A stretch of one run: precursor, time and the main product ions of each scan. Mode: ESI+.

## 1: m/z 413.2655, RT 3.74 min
mz | RA (%)
70.0655 | 2
81.0702 | 1
84.0810 | 2
86.0968 | 2
93.0699 | 1
144.1018 | 1
228.1058 | 2
255.1135 | 2
371.2121 | 1
377.2826 | 1
395.2919 | 3
413.2665 | 100

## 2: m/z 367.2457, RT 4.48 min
mz | RA (%)
59.0496 | 1
81.0703 | 1
83.0857 | 1
151.1606 | 1
303.1944 | 1
351.2366 | 1
367.2451 | 100

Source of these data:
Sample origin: Mus musculus
Mass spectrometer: QExactive
Strain: DBA/2J
Time: 2 weeks
Material: feces
Study: Mouse Paroxetine administration
